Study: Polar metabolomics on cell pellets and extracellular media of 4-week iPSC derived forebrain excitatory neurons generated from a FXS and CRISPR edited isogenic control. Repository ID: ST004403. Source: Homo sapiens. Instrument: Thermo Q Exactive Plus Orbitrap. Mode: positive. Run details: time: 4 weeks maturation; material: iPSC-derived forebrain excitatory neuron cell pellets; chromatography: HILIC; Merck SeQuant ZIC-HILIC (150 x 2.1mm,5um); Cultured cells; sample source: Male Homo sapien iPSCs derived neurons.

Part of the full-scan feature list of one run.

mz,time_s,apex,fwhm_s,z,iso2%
828.089,639,6.5e5,16,-,-
710.221,639,5.6e5,20,-,-
709.648,639,2.5e5,17,1,-
190.108,639,1.7e5,150,-,-
212.087,639,7.9e4,19,-,-
444.032,639,7.6e4,14,-,-
270.148,639,7.5e4,28,-,-
173.165,639,5.8e4,9,-,-
168.069,639,5.4e4,16,-,-
168.102,639,5.4e4,74,-,-
827.922,640,3.2e5,20,3,-
621.569,640,2.8e5,10,-,-
280.169,640,1.7e5,42,-,-
277.103,640,1.2e5,13,-,-
259.093,640,4.9e4,6,-,-
115.088,640,4.2e4,12,-,-
669.079,642,5.9e5,16,1,54
709.791,642,5.7e5,19,-,-
828.423,642,3.2e5,22,-,-
621.193,642,2.2e5,14,2,-
308.082,642,1.5e5,10,-,-
188.176,642,1.4e5,45,-,-
657.149,642,1.3e5,13,-,-
262.051,642,1.0e5,20,-,-
302.146,642,8.0e4,9,-,-
193.109,642,7.0e4,42,-,-
70.571,642,6.9e4,22,-,-
189.123,642,5.6e4,17,-,-
749.081,642,5.1e4,16,-,-
153.288,642,5.1e4,7,-,-
195.088,642,5.1e4,38,-,-
85.040,642,5.0e4,19,-,-
269.170,642,4.8e4,28,-,-
167.090,642,4.6e4,9,-,-
220.119,642,4.0e4,7,-,-
100.113,643,1.1e6,30,-,-
711.126,643,1.5e5,14,-,-
127.123,643,6.8e4,39,-,-
167.154,643,5.7e4,106,-,-
400.244,643,5.5e4,45,-,-
286.310,643,5.5e4,122,-,-
314.269,643,4.1e4,16,-,-
90.092,645,1.0e6,38,-,-
164.128,645,4.9e5,20,1,-
309.166,645,3.8e5,17,1,-
263.087,645,2.7e5,14,-,-
621.444,645,2.0e5,28,-,-
484.117,645,1.9e5,14,-,-
651.115,645,1.7e5,16,-,-
733.107,645,1.2e5,17,-,-
755.090,645,7.4e4,19,-,-
268.104,645,6.3e4,135,-,-
136.112,645,6.0e4,52,-,-
213.094,645,5.8e4,57,-,-
306.076,645,5.1e4,10,-,-
209.154,645,4.9e4,35,-,-
192.175,645,4.5e4,14,-,-
141.077,645,4.1e4,13,-,-
358.234,645,3.9e4,12,-,-
245.077,646,1.2e5,14,-,-
150.091,646,5.3e4,30,-,-
188.092,646,5.0e4,32,-,-
221.074,646,4.5e4,22,-,-
183.113,646,4.5e4,14,-,-
284.961,646,4.1e4,14,-,-
209.190,646,3.8e4,26,-,-
249.072,648,4.2e5,17,1,-
142.061,648,5.2e4,9,-,-
216.123,648,5.2e4,22,-,-
284.197,649,2.6e5,184,-,-
271.054,649,8.6e4,12,-,-
257.153,649,7.4e4,51,-,-
107.071,649,4.9e4,13,-,-
201.160,649,4.1e4,12,-,-
142.939,650,1.1e5,14,-,-
278.248,650,9.1e4,132,-,-
164.921,650,6.2e4,22,-,-
83.050,650,4.6e4,14,-,-
484.976,652,2.1e5,17,-,-
183.965,652,4.6e4,12,-,-
178.108,652,4.3e4,7,-,-
188.116,653,5.5e4,10,-,-
506.959,653,4.8e4,15,-,-
358.876,653,4.2e4,20,-,-
254.175,653,4.1e4,49,-,-
258.243,653,3.4e4,12,-,-
502.003,655,1.1e5,17,-,-
297.057,655,1.0e5,16,-,-
168.066,655,3.7e4,16,-,-
236.998,656,1.9e5,15,-,-
256.030,656,6.8e4,16,-,-
144.077,656,5.7e4,39,-,-
211.108,656,4.3e4,22,-,-
180.138,656,3.7e4,10,-,-
259.957,658,5.2e4,13,-,-
226.180,658,5.1e4,57,-,-
285.200,658,4.6e4,41,-,-
354.007,658,4.6e4,13,-,-
356.957,658,4.4e4,6,-,-
187.144,658,4.3e4,15,-,-
215.158,658,3.8e4,29,-,-
279.102,658,3.7e4,16,-,-
709.515,658,3.3e4,19,-,-
240.143,659,4.5e4,13,-,-
223.169,659,4.4e4,7,-,-
183.113,659,4.1e4,26,-,-
153.066,661,9.2e4,190,-,-
278.910,661,7.5e4,52,-,-
128.144,661,5.4e4,80,-,-
234.149,661,4.2e4,12,-,-
177.128,661,3.8e4,10,-,-
150.027,661,3.8e4,9,-,-
185.184,661,3.3e4,13,-,-
170.097,662,7.5e4,137,-,-
444.032,662,6.7e4,22,-,-
606.084,662,5.4e4,12,-,-
178.086,662,4.5e4,46,-,-
299.191,662,4.3e4,15,-,-
142.061,662,3.4e4,10,-,-
330.073,664,6.4e4,54,-,-
218.150,664,6.1e4,16,-,-
167.107,664,4.7e4,33,-,-
440.825,664,4.0e4,17,-,-
135.117,664,3.9e4,10,-,-
556.138,665,6.6e4,10,-,-
113.060,665,5.1e4,28,-,-
228.123,665,4.4e4,28,-,-
272.186,665,4.3e4,12,-,-
380.858,666,9.6e4,44,-,-
132.121,666,5.2e4,28,-,-
143.118,666,4.3e4,10,-,-
117.139,666,4.2e4,12,-,-
298.187,668,2.9e5,22,-,-
382.866,668,9.0e4,68,-,-
357.934,668,7.8e4,45,-,-
129.055,668,5.8e4,36,-,-
172.112,668,5.3e4,54,-,-
191.180,668,4.8e4,17,-,-
159.100,668,4.4e4,61,-,-
142.098,668,4.2e4,28,-,-
133.086,668,3.6e4,12,-,-
150.091,669,5.0e4,26,-,-
439.883,669,4.4e4,26,-,-
627.200,669,4.0e4,9,-,-
262.907,671,3.4e5,83,-,-
379.916,671,1.0e5,62,-,-
158.922,671,8.5e4,87,-,-
483.992,671,5.7e4,19,-,-
354.036,671,5.1e4,29,-,-
240.925,671,5.0e4,49,-,-
137.107,671,4.6e4,58,-,-
189.123,671,4.3e4,12,-,-
200.237,671,3.9e4,16,-,-
211.108,671,3.6e4,16,-,-
300.892,672,1.8e5,80,-,-
300.984,672,1.3e5,86,-,-
297.917,672,6.8e4,71,-,-
164.107,672,4.2e4,20,-,-
87.092,674,1.0e6,74,-,-
322.874,674,9.0e4,75,-,-
313.176,674,4.8e4,32,-,-
340.268,674,4.2e4,20,-,-
215.158,674,4.0e4,16,-,-
142.948,675,7.8e5,90,-,-
278.881,675,8.2e4,75,-,-
206.055,675,5.3e4,60,-,-
168.066,675,4.3e4,7,-,-
234.149,675,3.2e4,7,-,-
198.128,677,5.8e4,57,-,-
116.075,677,4.2e4,44,-,-
133.076,677,3.8e4,25,-,-
110.097,677,3.7e4,16,-,-
182.081,677,3.3e4,16,-,-
185.165,678,5.3e4,45,-,-
401.898,678,5.2e4,25,-,-
135.117,678,4.4e4,9,-,-
187.108,680,5.9e4,42,-,-
127.123,680,4.9e4,35,-,-
178.159,680,3.8e4,36,-,-
106.053,681,5.4e4,28,-,-
200.201,681,4.4e4,15,-,-
186.149,681,4.1e4,35,-,-
160.116,682,3.6e4,12,-,-
259.957,684,6.4e4,39,-,-
114.105,684,4.5e4,32,-,-
316.961,684,4.3e4,15,-,-
105.034,684,4.2e4,31,-,-
173.092,685,4.6e4,32,-,-
139.075,685,4.2e4,13,-,-
279.101,685,3.8e4,22,-,-
105.070,685,3.2e4,12,-,-
369.250,687,1.4e5,22,-,-
185.129,687,9.7e4,31,-,-
424.102,687,9.5e4,13,-,-
186.197,687,5.3e4,117,-,-
268.212,687,4.5e4,25,-,-
153.091,687,4.5e4,49,-,-
209.190,687,3.8e4,13,-,-
203.184,687,3.4e4,13,-,-
70.066,688,6.5e5,120,-,-
